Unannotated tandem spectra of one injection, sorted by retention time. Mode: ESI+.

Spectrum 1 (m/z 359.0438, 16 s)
#1 359.0436   100
#2 269.0481   59
#3 199.9904   21
#4 287.0584   18
#5 204.0242   15
#6 301.0378   14
#7 62.9821   11
#8 132.0031   10
#9 255.0325   9
#10 257.0480   9

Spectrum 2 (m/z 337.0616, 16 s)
#1 337.0614   100
#2 204.0242   31
#3 132.0031   18
#4 279.0558   17
#5 203.0764   16
#6 175.0452   10
#7 138.0524   8
#8 217.0561   7
#9 247.0661   7
#10 178.0085   6

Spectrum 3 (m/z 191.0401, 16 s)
#1 191.0402   100
#2 173.0297   24
#3 62.9821   6
#4 80.9479   1

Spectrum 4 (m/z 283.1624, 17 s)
#1 166.0838   100
#2 140.0681   53
#3 283.1623   11

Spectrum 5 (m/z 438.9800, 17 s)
#1 403.0074   100
#2 381.0219   15
#3 80.9480   11
#4 404.0091   6
#5 62.9821   5
#6 135.0030   5
#7 199.9904   5

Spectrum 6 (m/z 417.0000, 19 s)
#1 381.0254   100
#2 199.9903   35
#3 255.0329   12
#4 323.0200   8
#5 80.9480   7
#6 382.0283   6
#7 269.0481   6
#8 359.0444   6
#9 62.9821   5
#10 191.0402   5

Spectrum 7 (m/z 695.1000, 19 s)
#1 359.0435   100
#2 337.0620   90
#3 403.0081   40
#4 269.0470   37
#5 204.0242   20
#6 315.0796   17
#7 287.0591   9
#8 203.0761   8
#9 199.9908   7
#10 80.9479   7

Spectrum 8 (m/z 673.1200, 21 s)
#1 337.0616   100
#2 315.0792   75
#3 381.0243   28
#4 199.9904   7
#5 204.0241   7
#6 203.0763   7

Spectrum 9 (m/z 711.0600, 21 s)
#1 337.0615   100
#2 203.0766   24
#3 204.0232   13
#4 132.0032   12
#5 279.0571   10
#6 375.0141   10
#7 247.0664   7
#8 160.0343   7
#9 306.9742   6
#10 94.8572   6

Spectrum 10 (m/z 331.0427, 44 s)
#1 287.0546   100
#2 243.0651   78
#3 225.0548   67
#4 331.0472   58
#5 56.9652   45
#6 269.0441   44
#7 305.0650   28
#8 199.0751   22
#9 261.0752   15
#10 217.0860   11

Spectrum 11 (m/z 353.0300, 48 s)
#1 353.0271   100
#2 309.0367   16
#3 265.0465   15
#4 96.9574   13
#5 280.8500   9
#6 167.9953   8
#7 66.0792   7
#8 50.0076   5

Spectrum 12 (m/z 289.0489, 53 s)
#1 261.0542   100
#2 279.0655   41
#3 56.9652   16
#4 192.0328   14
#5 243.0425   9
#6 262.0574   6
#7 84.9596   4
#8 220.0289   4

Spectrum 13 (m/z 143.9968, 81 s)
#1 84.9597   100
#2 122.0192   35
#3 120.0235   30
#4 102.9702   25
#5 120.9808   12
#6 97.0075   11

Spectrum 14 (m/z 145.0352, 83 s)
#1 122.0191   100
#2 84.9597   24
#3 118.0650   16
#4 97.0075   10
#5 102.9702   5
#6 120.9807   4

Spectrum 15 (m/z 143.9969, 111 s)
#1 84.9598   100
#2 120.0236   40
#3 122.0192   38
#4 102.9702   24
#5 97.0076   15
#6 120.9807   12

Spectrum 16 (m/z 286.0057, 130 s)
#1 199.0281   100
#2 262.9889   65
#3 181.0170   35
#4 281.0000   31
#5 244.9786   8
#6 217.0369   6
#7 273.9985   5
#8 73.0722   5
#9 81.9507   5
#10 69.0447   5

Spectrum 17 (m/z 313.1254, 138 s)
#1 313.1255   100
#2 192.9101   12
#3 248.9013   10
#4 220.9070   7
#5 88.9686   6
#6 52.9272   5

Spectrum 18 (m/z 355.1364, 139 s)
#1 355.1353   100
#2 190.1225   32
#3 208.1333   7
#4 88.9374   5

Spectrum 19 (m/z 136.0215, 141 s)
#1 136.0215   100
#2 91.0540   5
#3 93.0697   4
#4 79.0544   4
#5 107.0859   4
#6 76.9331   3
#7 94.0652   3
#8 121.0510   3
#9 109.1012   3
#10 53.0390   2

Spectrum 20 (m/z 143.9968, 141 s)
#1 84.9597   100
#2 122.0192   54
#3 120.0235   43
#4 102.9702   20
#5 97.0076   17
#6 120.9807   11

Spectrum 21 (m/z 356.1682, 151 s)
#1 356.1695   100
#2 73.0852   2
#3 174.0404   2
#4 57.0297   2

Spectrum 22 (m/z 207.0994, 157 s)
#1 84.9597   100
#2 207.0988   67
#3 143.9968   54
#4 102.9703   26
#5 162.0083   7
#6 125.9861   7
#7 152.1212   5
#8 120.9800   5
#9 116.0531   5

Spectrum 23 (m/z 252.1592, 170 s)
#1 252.1576   100
#2 234.1482   30
#3 99.9660   5
#4 97.0614   5

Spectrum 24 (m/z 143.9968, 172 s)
#1 84.9597   100
#2 122.0191   67
#3 120.0235   51
#4 102.9702   28
#5 97.0076   24
#6 120.9807   12
#7 60.9580   5

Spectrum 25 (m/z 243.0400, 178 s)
#1 197.0120   100
#2 215.0222   46
#3 179.0015   13

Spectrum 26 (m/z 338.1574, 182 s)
#1 338.1575   100
#2 263.8281   2
#3 183.1357   2
#4 187.9565   2
#5 145.0410   2
#6 184.2202   2
#7 114.0794   2
#8 77.9599   2
#9 97.0303   2
#10 95.9732   2

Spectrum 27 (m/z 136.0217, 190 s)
#1 136.0214   100
#2 93.0698   11
#3 107.0856   10
#4 79.0544   6
#5 91.0541   5
#6 109.0649   4
#7 76.9281   3
#8 95.0858   3

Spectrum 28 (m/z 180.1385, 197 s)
#1 56.9653   100
#2 116.0018   43
#3 180.1380   41
#4 97.9914   38
#5 134.0125   34
#6 116.9719   19
#7 140.0681   6
#8 152.0233   5

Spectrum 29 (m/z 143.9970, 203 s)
#1 84.9598   100
#2 122.0192   87
#3 120.0236   47
#4 102.9702   24
#5 97.0075   23
#6 120.9808   10
#7 79.0180   8
#8 88.0232   5
#9 60.9581   4

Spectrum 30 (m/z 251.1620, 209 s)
#1 251.1616   100
#2 229.0754   7
#3 235.1473   4
#4 154.9615   4
#5 192.7975   4

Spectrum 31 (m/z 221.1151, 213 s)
#1 221.1146   100
#2 90.9766   13
#3 134.0122   11
#4 105.0695   7
#5 156.9682   7

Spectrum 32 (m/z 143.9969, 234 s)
#1 84.9598   100
#2 122.0192   89
#3 120.0236   42
#4 102.9701   27
#5 79.0180   22
#6 97.0075   16
#7 88.0232   16
#8 120.9808   10
#9 121.9659   8
#10 60.9580   6

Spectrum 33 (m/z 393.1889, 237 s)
#1 209.1172   100
#2 393.1880   68
#3 135.0804   62
#4 73.9219   6
#5 55.9917   6

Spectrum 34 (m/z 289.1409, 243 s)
#1 289.1409   100
#2 90.9765   35
#3 242.9079   23
#4 160.0212   18
#5 124.0867   6
#6 96.0909   5
#7 216.8223   5
#8 240.1863   5

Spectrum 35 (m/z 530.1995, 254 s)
#1 443.1400   100
#2 425.1304   38
#3 172.9426   35
#4 195.9585   34
#5 190.9527   27
#6 213.9692   10
#7 407.1169   9
#8 154.9324   7
#9 147.9383   6
#10 180.2334   6

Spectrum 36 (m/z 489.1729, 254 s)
#1 443.1413   100
#2 172.9431   35
#3 425.1294   32
#4 190.9535   28
#5 345.1739   11
#6 363.1853   9
#7 154.9320   8
#8 444.1462   6
#9 407.1166   6
#10 466.1553   6

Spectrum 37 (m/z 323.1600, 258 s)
#1 300.1480   100
#2 318.1582   41
#3 282.1373   11
#4 80.9476   7
#5 243.7460   6
#6 211.2188   6
#7 216.0216   6
#8 230.1733   6
#9 158.9588   6
#10 63.9299   5

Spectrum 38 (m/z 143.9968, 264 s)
#1 122.0192   100
#2 84.9597   92
#3 120.0235   41
#4 79.0180   33
#5 88.0231   25
#6 121.9661   24
#7 102.9701   20
#8 97.0076   18
#9 120.9808   16
#10 60.9580   8

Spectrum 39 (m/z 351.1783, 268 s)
#1 351.1771   100
#2 163.8572   7
#3 178.0786   6
#4 234.1110   6
#5 69.0449   5
#6 144.0310   5
#7 162.1054   5

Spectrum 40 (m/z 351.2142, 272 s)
#1 351.2148   100
#2 305.1273   38
#3 287.1172   13
#4 269.1061   9
#5 87.1054   7
#6 120.1204   7
#7 82.9851   7

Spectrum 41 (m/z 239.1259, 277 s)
#1 178.1227   100
#2 179.1263   10
#3 101.0012   5

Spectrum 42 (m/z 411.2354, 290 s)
#1 411.2353   100
#2 81.0699   11
#3 208.0618   9

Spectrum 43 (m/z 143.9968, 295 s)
#1 79.0180   100
#2 121.9661   76
#3 84.9597   73
#4 122.0191   72
#5 88.0231   59
#6 120.0235   27
#7 102.9701   17
#8 62.9295   16
#9 56.9652   12
#10 97.0074   12

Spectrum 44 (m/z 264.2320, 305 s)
#1 264.2314   100
#2 263.1610   18
#3 264.1632   16
#4 264.2023   6
#5 264.1914   5

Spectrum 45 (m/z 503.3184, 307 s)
#1 503.3209   100
#2 486.2286   14
#3 468.2199   11
#4 309.2767   9
#5 124.0303   9
#6 259.0558   8
#7 99.0640   8
#8 107.0463   7
#9 401.8895   7
#10 62.9508   6

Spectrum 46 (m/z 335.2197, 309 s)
#1 316.2630   100
#2 317.2660   54
#3 335.2170   52
#4 105.0700   14
#5 288.2675   10

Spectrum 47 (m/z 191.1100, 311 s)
#1 191.1066   100
#2 149.0597   65
#3 131.0491   19
#4 103.0540   6

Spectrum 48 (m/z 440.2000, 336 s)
#1 440.2027   100
#2 306.0966   17
#3 276.8214   13
#4 119.0854   11
#5 80.9470   10
#6 72.0365   10

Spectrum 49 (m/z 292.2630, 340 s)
#1 292.2628   100
#2 160.0603   55
#3 132.0656   31
#4 214.2142   5
#5 54.9193   4

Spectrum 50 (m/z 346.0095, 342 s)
#1 112.0995   100
#2 302.0182   36
#3 122.0269   34
#4 70.0654   16
#5 90.9477   10
#6 225.2220   8
#7 163.8172   8
#8 342.6844   8
#9 174.0094   7
#10 80.9479   7

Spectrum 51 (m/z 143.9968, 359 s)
#1 121.9661   100
#2 79.0180   67
#3 84.9597   54
#4 88.0232   53
#5 122.0191   39
#6 62.9294   17
#7 102.9700   13
#8 120.0234   13
#9 56.9652   12
#10 70.0128   10

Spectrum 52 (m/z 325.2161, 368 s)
#1 325.2115   100
#2 133.0644   60
#3 147.0803   45
#4 121.1010   43
#5 93.0698   33
#6 135.1167   30
#7 161.1322   26
#8 81.0700   24
#9 107.0855   24
#10 105.0698   22

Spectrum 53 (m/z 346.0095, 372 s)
#1 112.0996   100
#2 302.0184   50
#3 70.0656   11
#4 114.9351   10
#5 174.0073   8
#6 157.0045   7
#7 112.1520   6
#8 72.9378   6
#9 75.9390   5

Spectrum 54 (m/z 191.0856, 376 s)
#1 191.0850   100
#2 149.0231   6
#3 168.9473   5
#4 86.1147   4

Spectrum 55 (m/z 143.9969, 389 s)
#1 121.9661   100
#2 79.0180   99
#3 88.0232   60
#4 84.9597   42
#5 122.0193   28
#6 62.9295   21
#7 56.9652   16
#8 70.0128   12
#9 120.9650   12
#10 102.9703   12

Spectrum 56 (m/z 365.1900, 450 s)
#1 301.1449   100
#2 319.1571   89
#3 299.1294   26
#4 281.1190   25
#5 279.1029   25
#6 283.1361   12
#7 320.1593   7
#8 290.8126   7
#9 89.1107   6
#10 302.1488   5

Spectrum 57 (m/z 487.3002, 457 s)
#1 375.1721   100
#2 319.1088   65
#3 263.0471   45
#4 57.0704   37
#5 431.2337   21
#6 451.3010   14
#7 376.1759   6

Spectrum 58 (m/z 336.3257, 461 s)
#1 95.0855   100
#2 319.2990   81
#3 81.0699   80
#4 109.1011   66
#5 83.0855   65
#6 336.3239   55
#7 69.0702   55
#8 97.1012   51
#9 67.0544   42
#10 301.2896   41

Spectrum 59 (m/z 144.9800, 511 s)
#1 121.9661   100
#2 62.9294   20
#3 103.9555   10
#4 144.9821   4

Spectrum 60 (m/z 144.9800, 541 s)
#1 121.9661   100
#2 62.9294   21
#3 103.9555   11
#4 120.9648   5
#5 144.9818   4

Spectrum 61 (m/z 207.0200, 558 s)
#1 115.9640   100
#2 133.9745   39
#3 184.0014   12
#4 165.9905   7
#5 156.9908   5
#6 165.1135   5

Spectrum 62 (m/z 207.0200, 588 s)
#1 115.9640   100
#2 133.9745   39
#3 184.0014   10
#4 165.9912   6
#5 116.9720   5

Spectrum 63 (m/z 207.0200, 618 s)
#1 115.9640   100
#2 133.9745   38
#3 184.0013   11
#4 165.9914   7
#5 116.9716   5

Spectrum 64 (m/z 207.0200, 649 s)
#1 115.9640   100
#2 133.9746   34
#3 184.0015   10
#4 165.9908   5
#5 116.9726   5

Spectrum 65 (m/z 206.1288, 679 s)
#1 115.9639   100
#2 133.9744   42
#3 184.0014   13
#4 165.9904   7
#5 116.9717   5

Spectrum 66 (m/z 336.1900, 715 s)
#1 336.1924   100
#2 213.1127   30
#3 124.0861   14
#4 218.8684   7
#5 107.0604   6
#6 177.1687   4
#7 71.9418   4

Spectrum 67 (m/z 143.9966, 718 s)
#1 121.9661   100
#2 79.0180   91
#3 84.9597   68
#4 88.0231   68
#5 120.9649   31
#6 122.0191   27
#7 62.9294   18
#8 102.9702   16
#9 56.9652   16
#10 60.9580   10

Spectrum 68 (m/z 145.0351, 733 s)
#1 122.0191   100
#2 121.9661   55
#3 84.9597   16
#4 62.9294   10
#5 97.0076   10
#6 103.9554   5

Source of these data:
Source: Homo sapiens
Acquired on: Q Exactive
Preparation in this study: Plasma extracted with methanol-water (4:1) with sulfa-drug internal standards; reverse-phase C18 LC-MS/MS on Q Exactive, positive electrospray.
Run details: material: blood plasma; sampling clock time: 11:15; clinical group: sleep deprivation; time: Visit1; method: C18 positive mode Q Exactive; extract: methanol-water (4:1)
Title: ONR Primary - Human-Plasma
Tags: GNPS, metabolomics, sleep, humans
Repository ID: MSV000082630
